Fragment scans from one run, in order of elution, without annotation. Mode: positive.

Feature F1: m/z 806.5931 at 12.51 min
s [over 20%]: m/z 226.954, 362.923, 613.139, 667.530, 670.622, 671.619, 804.552, 804.588
m [5 to 20%]: m/z 158.966, 295.164, 430.925, 464.929, 469.929, 498.902, 537.921, 566.401, 566.902, 570.877, 624.862, 667.871, 668.548, 671.492, 672.624, 702.886, 723.534, 747.460, 782.622, 788.937

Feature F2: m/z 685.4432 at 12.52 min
s [over 20%]: m/z 158.966, 226.957, 617.521, 685.446
m [5 to 20%]: m/z 150.129, 197.978, 221.079, 231.179, 301.133, 329.240, 353.307, 366.906, 379.947, 411.115, 434.898, 460.900, 462.889, 485.282, 560.162, 573.471, 595.939, 615.511, 619.384, 619.958, 666.827, 681.617, 683.440, 683.593

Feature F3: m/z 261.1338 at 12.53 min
s [over 20%]: m/z 90.977, 248.128
m [5 to 20%]: m/z 134.164

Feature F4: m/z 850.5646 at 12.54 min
s [over 20%]: m/z 146.981, 184.078, 189.143, 226.953, 239.024, 301.212, 404.920, 430.915, 446.900, 467.267, 498.910, 503.893, 508.945, 510.895, 512.209, 568.886, 591.514, 638.866, 647.900, 671.618, 723.502, 760.819, 767.562, 782.576, 783.568, 784.592, 785.609, 805.650

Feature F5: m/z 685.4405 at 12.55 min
s [over 20%]: m/z 158.963, 159.036, 198.867, 200.957, 217.939, 222.894, 226.963, 265.967, 294.956, 312.926, 319.221, 328.230, 352.896, 362.937, 412.860, 414.844, 472.911, 542.888, 551.243, 616.237, 617.516, 618.513, 651.418, 678.659, 681.565, 683.444, 683.666, 685.443

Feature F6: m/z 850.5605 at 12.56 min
s [over 20%]: m/z 184.074, 336.936, 723.492, 782.566, 783.580
m [5 to 20%]: m/z 129.990, 150.134, 158.964, 200.963, 216.922, 226.953, 294.946, 353.191, 362.927, 376.950, 383.322, 420.889, 443.924, 446.896, 510.904, 511.917, 672.673, 692.845, 730.376, 731.344, 756.553, 795.508, 848.647

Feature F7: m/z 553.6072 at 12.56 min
s [over 20%]: m/z 110.097, 226.954, 282.314, 508.545, 509.557, 551.374
m [5 to 20%]: m/z 57.945, 147.998, 158.958, 200.958, 216.918, 217.067, 227.959, 244.978, 254.285, 265.965, 268.304, 288.882, 318.137, 466.256, 505.995, 509.888, 510.567, 517.339, 537.439, 550.633, 551.340, 551.639

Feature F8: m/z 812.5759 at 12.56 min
s [over 20%]: m/z 150.129, 226.954
m [5 to 20%]: m/z 127.113, 146.121, 184.074, 200.956, 207.996, 242.923, 265.967, 336.935, 340.040, 346.146, 362.928, 404.910, 406.965, 430.921, 434.911, 469.934, 472.913, 473.032, 474.939, 540.909, 608.893, 742.588, 751.563, 757.544, 808.575, 810.594

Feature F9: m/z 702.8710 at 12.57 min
s [over 20%]: m/z 226.954, 362.932
m [5 to 20%]: m/z 158.964, 294.944, 430.916
w [up to 5%]: m/z 123.044, 227.957, 279.126, 295.945, 295.985, 298.909, 302.976, 339.290, 341.298, 362.977, 363.927, 404.904, 431.936, 504.210, 530.527, 585.482, 603.445

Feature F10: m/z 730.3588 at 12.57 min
s [over 20%]: m/z 121.103, 184.072, 208.963, 265.967, 294.313, 294.935, 296.945, 311.927, 339.292, 341.298, 362.939, 363.282, 366.904, 375.939, 390.863, 393.887, 472.902, 478.323, 480.834, 589.628, 591.510, 592.515, 685.448, 686.445, 687.465, 726.552, 726.632, 730.361

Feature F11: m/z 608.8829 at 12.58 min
s [over 20%]: m/z 119.088, 129.987, 158.966, 200.954, 226.954, 270.981, 282.317, 336.932, 471.410, 607.328
m [5 to 20%]: m/z 124.120, 135.000, 140.959, 165.053, 198.962, 200.986, 218.965, 224.937, 265.958, 266.995, 268.946, 271.013, 299.925, 301.136, 363.180, 492.569, 540.590, 599.491

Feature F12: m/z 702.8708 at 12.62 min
s [over 20%]: m/z 226.952, 362.930
m [5 to 20%]: m/z 174.936, 184.076, 227.954, 294.939, 364.937, 430.916
w [up to 5%]: m/z 90.982, 102.023, 158.966, 159.971, 234.971, 239.964, 252.913, 285.136, 292.932, 296.992, 339.296, 363.927, 365.899, 368.899, 432.921, 498.910, 549.469, 621.352, 666.853, 699.636

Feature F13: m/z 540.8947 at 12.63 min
s [over 20%]: m/z 129.988, 135.003, 200.953, 270.983, 538.605
m [5 to 20%]: m/z 106.952, 158.971, 197.161, 201.952, 226.955, 242.933, 265.961, 271.095, 280.914, 282.294, 286.314, 311.288, 353.199, 372.036, 422.941, 449.516, 456.748, 482.528, 483.532, 495.299, 500.263, 501.349, 538.401

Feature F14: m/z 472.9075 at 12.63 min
s [over 20%]: m/z 135.003, 158.962, 197.984, 200.954, 471.323, 471.347
m [5 to 20%]: m/z 129.990, 131.009, 172.117, 202.048, 321.097, 369.251, 433.202, 470.391, 471.289

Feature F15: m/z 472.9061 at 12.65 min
s [over 20%]: m/z 129.986, 130.006, 130.987, 132.988, 135.005, 200.956, 201.972, 226.941, 238.987, 255.082, 291.068, 312.870, 312.898, 330.245, 339.048, 339.158, 403.204, 414.747, 471.328, 471.362
m [5 to 20%]: m/z 227.139, 227.926

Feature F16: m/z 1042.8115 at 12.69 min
s [over 20%]: m/z 158.962, 193.088, 226.952, 270.993, 281.943, 352.907, 362.936, 430.917, 432.917, 498.904, 499.911, 501.974, 565.133, 566.900, 634.880, 697.215, 702.869, 759.566, 770.548, 770.855, 783.859, 793.646, 813.362, 838.832, 865.879, 878.587, 907.850, 932.414

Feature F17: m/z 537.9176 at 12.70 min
s [over 20%]: m/z 129.988, 132.989, 158.964, 197.072, 200.954, 201.955, 217.989, 226.951, 230.928, 256.271, 265.965, 266.973, 282.312, 294.938, 306.179, 336.948, 366.906, 436.485, 448.340, 482.511, 493.555, 535.344
m [5 to 20%]: m/z 324.061, 394.859, 420.861, 466.265, 535.250, 535.484

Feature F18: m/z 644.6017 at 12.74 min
s [over 20%]: m/z 158.962, 644.604
m [5 to 20%]: m/z 135.002, 136.117, 140.961, 149.022, 175.133, 200.951, 226.956, 265.971, 272.920, 278.943, 307.015, 336.926, 366.277, 378.904, 379.920, 398.879, 439.171, 468.981, 530.550, 556.846, 558.764, 573.490, 596.566, 609.542, 624.832, 642.571

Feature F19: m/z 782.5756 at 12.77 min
s [over 20%]: m/z 158.970, 184.073, 226.955, 304.974, 362.919, 467.951, 515.896, 577.533, 644.597, 723.497, 724.499, 762.696, 782.577
m [5 to 20%]: m/z 150.127, 200.944, 298.916, 310.925, 375.275, 465.943, 478.332, 502.344, 577.247, 582.288, 600.506, 680.874, 724.702, 779.580, 780.591

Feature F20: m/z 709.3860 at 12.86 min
s [over 20%]: m/z 158.965, 200.963, 216.935, 226.950, 228.948, 243.939, 265.967, 271.971, 275.164, 304.969, 349.174, 366.910, 368.876, 380.137, 404.916, 407.945, 430.935, 434.898, 437.184, 439.213, 440.158, 495.265, 559.531, 643.529, 644.607, 663.455, 707.728, 709.390

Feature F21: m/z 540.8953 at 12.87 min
s [over 20%]: m/z 129.986, 158.963, 200.955, 201.961, 226.957, 255.133, 310.933
m [5 to 20%]: m/z 103.012, 135.005, 136.001, 191.069, 197.975, 205.046, 227.960, 268.937, 271.056, 282.317, 283.325, 310.316, 333.951, 339.147, 351.174, 398.887, 403.851, 481.261, 501.318, 538.265, 538.339

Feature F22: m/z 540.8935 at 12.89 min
s [over 20%]: m/z 129.995, 132.968, 135.005, 200.952, 226.947, 228.957, 246.107, 246.129, 270.979, 282.317, 305.163, 493.586, 538.635
m [5 to 20%]: m/z 109.103, 146.986, 158.965, 174.131, 201.113, 201.959, 207.135, 248.818, 265.965, 358.157, 367.158, 492.556, 523.600, 534.835, 538.586

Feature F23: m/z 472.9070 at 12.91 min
s [over 20%]: m/z 129.985, 135.002, 158.966, 164.940, 172.117, 182.967, 197.083, 197.967, 200.957, 226.958, 230.103, 230.928, 235.127, 246.900, 271.003, 284.881, 334.858, 363.252, 426.732, 471.268
m [5 to 20%]: m/z 471.332

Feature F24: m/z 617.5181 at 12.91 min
s [over 20%]: m/z 150.127, 158.963, 226.948, 257.124, 273.055, 301.216, 314.287, 322.862, 334.978, 341.298, 343.921, 388.828, 400.105, 401.950, 420.857, 425.142, 465.221, 469.912, 473.928, 543.495, 549.268, 553.268, 557.419, 615.141, 615.363, 615.472, 615.586, 617.515

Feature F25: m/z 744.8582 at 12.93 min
s [over 20%]: m/z 122.097, 158.966, 184.076, 226.954, 294.942, 295.138, 338.967, 361.278, 362.941, 381.294, 404.916, 430.917, 469.931, 472.912, 474.941, 498.907, 521.235, 537.915, 540.895, 541.930, 591.880, 605.544, 606.542, 608.876, 608.977, 680.890, 683.531, 742.579

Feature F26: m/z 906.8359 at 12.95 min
s [over 20%]: m/z 226.952, 294.941, 362.929, 430.917, 498.911
m [5 to 20%]: m/z 158.970, 244.007, 283.025, 381.287, 431.918, 432.904, 499.917, 500.931, 507.141, 557.466, 566.896, 567.893, 649.514, 692.289, 692.855, 702.907, 716.528, 723.486, 767.618, 768.592, 769.355, 834.630, 837.594

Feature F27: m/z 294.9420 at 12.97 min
s [over 20%]: m/z 90.977, 158.965, 195.090, 231.954, 237.166, 264.167
m [5 to 20%]: m/z 293.204

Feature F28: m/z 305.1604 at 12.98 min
s [over 20%]: m/z 91.057, 126.974, 164.149, 212.238, 213.238, 305.163

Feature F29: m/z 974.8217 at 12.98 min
s [over 20%]: m/z 226.952, 362.937, 364.915, 430.921, 498.901, 566.898, 634.885, 702.874, 767.581, 907.838
m [5 to 20%]: m/z 158.961, 159.971, 227.962, 363.927, 431.921, 493.842, 535.213, 567.916, 591.028, 746.574, 760.839, 770.858, 782.605, 823.656, 834.590, 839.879, 843.468, 917.916

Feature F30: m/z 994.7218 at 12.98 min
s [over 20%]: m/z 158.966, 226.953, 286.122, 294.955, 309.990, 362.933, 373.085, 379.929, 430.921, 446.895, 447.913, 465.230, 566.866, 585.915, 669.853, 670.610, 704.972, 721.865, 729.607, 757.606, 779.335, 784.575, 792.594, 856.989, 864.796, 888.306, 963.769, 994.715

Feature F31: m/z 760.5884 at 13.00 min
s [over 20%]: m/z 184.074, 226.954, 556.865, 756.544, 757.564, 760.588
m [5 to 20%]: m/z 146.981, 185.075, 270.984, 316.216, 336.932, 339.284, 352.898, 354.901, 368.914, 420.877, 489.888, 490.878, 537.940, 555.194, 566.897, 626.817, 636.800, 642.978, 692.838, 697.485, 698.472, 758.571

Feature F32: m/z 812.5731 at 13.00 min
s [over 20%]: m/z 150.128, 151.130, 226.953, 336.929, 401.944
m [5 to 20%]: m/z 158.963, 184.074, 185.084, 208.001, 264.273, 265.968, 270.976, 337.937, 338.282, 382.306, 404.911, 472.907, 540.905, 570.884, 627.545, 669.611, 743.584, 782.591, 808.578, 809.570, 809.600, 810.601, 812.585

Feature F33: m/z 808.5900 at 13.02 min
s [over 20%]: m/z 147.984, 150.128, 184.074, 200.959, 207.999, 226.952, 264.921, 265.965, 270.980, 336.933, 362.928, 401.946, 430.918, 469.942, 742.575, 749.514, 749.551, 751.516, 751.563, 806.658, 808.590
m [5 to 20%]: m/z 130.993, 158.967, 256.961, 466.949, 540.928, 734.825, 740.574

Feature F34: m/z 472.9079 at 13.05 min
s [over 20%]: m/z 135.007, 158.967, 200.952, 342.203, 405.220, 412.209, 471.322, 471.371
m [5 to 20%]: m/z 131.118, 132.986, 134.024, 136.114, 226.959, 244.881, 313.874, 330.889, 343.213, 348.910, 355.146, 372.866, 438.796, 454.233, 470.387
w [up to 5%]: m/z 200.997

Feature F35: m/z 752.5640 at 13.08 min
s [over 20%]: m/z 145.994, 146.981, 147.116, 150.935, 158.964, 164.010, 184.076, 216.923, 226.954, 292.302, 337.288, 366.918, 404.928, 434.873, 441.857, 480.428, 546.836, 573.483, 574.502, 668.514, 697.486, 709.393, 709.526, 710.395, 710.528, 711.397, 712.383, 752.574

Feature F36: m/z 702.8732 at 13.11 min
s [over 20%]: m/z 226.955, 362.931
m [5 to 20%]: m/z 158.967, 184.077, 227.957, 294.943, 430.919
w [up to 5%]: m/z 200.956, 431.915, 566.893

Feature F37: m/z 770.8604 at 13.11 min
s [over 20%]: m/z 164.012, 226.953, 362.933, 430.915
m [5 to 20%]: m/z 120.966, 158.964, 184.074, 200.951, 227.958, 294.942, 431.927, 498.913, 563.544, 566.895, 605.563, 627.536, 628.540, 709.516, 710.517, 725.515, 726.529, 767.571, 768.559
w [up to 5%]: m/z 163.151, 171.124, 219.151, 232.910, 366.914

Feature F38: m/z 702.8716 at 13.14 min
s [over 20%]: m/z 226.954, 362.930
m [5 to 20%]: m/z 158.966, 184.077, 227.957, 294.943, 430.920
w [up to 5%]: m/z 363.933, 431.923

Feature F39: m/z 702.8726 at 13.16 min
s [over 20%]: m/z 226.955, 362.931
m [5 to 20%]: m/z 158.966, 184.074, 227.957, 294.942, 430.918
w [up to 5%]: m/z 363.933

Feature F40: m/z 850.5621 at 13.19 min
s [over 20%]: m/z 226.952, 723.494, 782.574, 783.578, 784.576
m [5 to 20%]: m/z 146.984, 184.076, 227.956, 310.922, 337.964, 362.926, 430.918, 440.876, 582.869, 582.878, 599.507, 600.508, 724.508, 757.568, 783.129, 785.584, 789.582, 790.587, 792.600, 808.600, 832.562, 836.638, 846.648

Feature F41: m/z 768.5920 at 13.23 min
s [over 20%]: m/z 146.982, 184.073, 226.951, 288.923, 392.892, 707.498, 709.527, 766.577, 768.593
m [5 to 20%]: m/z 111.084, 164.014, 183.099, 360.885, 362.929, 418.896, 424.906, 460.874, 466.884, 486.875, 551.522, 564.543, 583.502, 585.544, 605.559, 708.503, 710.525, 711.538, 722.368

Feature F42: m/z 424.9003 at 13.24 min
s [over 20%]: m/z 184.076, 188.919, 201.008, 220.935, 232.931
m [5 to 20%]: m/z 90.980, 147.118, 163.011, 170.933, 179.994, 181.160, 191.036, 207.095, 214.914, 228.933, 240.883, 264.267, 265.264, 284.911, 294.303, 295.095, 305.229, 310.895, 312.916, 321.209, 334.272, 345.876, 385.257

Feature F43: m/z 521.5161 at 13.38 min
s [over 20%]: m/z 104.108, 300.767, 330.140, 372.282, 386.888, 392.407, 392.798, 395.484, 407.945, 417.763, 433.480, 434.865, 440.847, 444.211, 451.488, 451.827, 453.330, 454.000, 457.322, 471.829, 472.777, 473.850, 490.729, 498.495, 498.990, 499.230, 507.510, 508.006

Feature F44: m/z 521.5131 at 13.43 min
s [over 20%]: m/z 160.990, 232.934, 282.913, 342.829, 390.844, 393.816, 397.910, 398.224, 406.307, 411.179, 421.490, 424.486, 430.807, 433.480, 436.327, 438.379, 442.497, 444.820, 451.492, 451.853, 456.327, 462.388, 478.323, 483.189, 498.505, 500.828, 507.496, 513.187

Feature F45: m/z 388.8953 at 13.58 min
s [over 20%]: m/z 107.083, 149.024, 163.027, 201.093, 214.917, 276.863, 276.892, 279.146, 283.318, 290.342, 294.904, 301.157, 302.886, 303.358, 308.933, 310.860, 311.913, 312.845, 316.848, 317.846, 331.229, 331.903, 332.883, 334.370, 348.372, 349.133, 351.891, 360.363

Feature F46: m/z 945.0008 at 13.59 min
s [over 20%]: m/z 723.695, 762.773, 765.694, 768.644, 773.136, 805.266, 824.136, 828.089, 834.159, 840.661, 847.623, 851.666, 862.615, 915.783, 918.000, 926.462, 927.316, 945.006
m [5 to 20%]: m/z 942.835

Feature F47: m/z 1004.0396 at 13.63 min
s [over 20%]: m/z 837.588, 838.597, 848.573, 905.716, 908.492, 943.776, 944.009, 944.071, 944.979, 946.002
m [5 to 20%]: m/z 703.064, 739.077, 906.651, 953.110, 954.905, 956.105
w [up to 5%]: m/z 585.655

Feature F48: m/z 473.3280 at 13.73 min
s [over 20%]: m/z 187.109, 189.017, 320.894, 328.825, 335.831, 337.902, 342.328, 348.867, 361.854, 364.813, 366.342, 367.799, 370.793, 370.951, 378.842, 382.352, 387.820, 389.232, 392.344, 397.700, 400.833, 402.828, 443.834, 462.812, 473.327
m [5 to 20%]: m/z 280.118, 364.349, 414.872

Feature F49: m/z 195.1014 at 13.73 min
s [over 20%]: m/z 109.963, 110.978, 114.997, 118.920, 122.950, 123.971, 126.936, 134.939, 136.928, 138.952, 141.025, 152.954, 161.961, 163.966, 169.081, 170.971, 171.961, 174.975, 181.010, 183.019, 188.924
m [5 to 20%]: m/z 124.004, 138.037

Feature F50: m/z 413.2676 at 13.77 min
s [over 20%]: m/z 256.889, 258.876, 274.860, 274.892, 278.066, 284.874, 293.910, 316.851, 321.891, 325.883, 326.868, 329.891, 332.877, 334.868, 336.859, 342.380, 342.899, 343.877, 348.866, 350.883, 352.875, 355.390, 356.898, 368.885, 370.884, 371.884, 372.886, 389.393

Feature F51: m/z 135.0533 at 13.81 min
s [over 20%]: m/z 88.952, 97.959, 97.989, 105.947, 106.064, 106.962, 115.968, 116.934, 117.931, 121.088, 124.974
m [5 to 20%]: m/z 107.030, 129.005, 129.021

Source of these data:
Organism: Homo sapiens
Instrument: maXis
Material: sputum
Clinical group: cystic fibrosis
Method: Bruker maXis qTOF, positive mode, LC-MS/MS
Extract: ethyl acetate then methanol
Project: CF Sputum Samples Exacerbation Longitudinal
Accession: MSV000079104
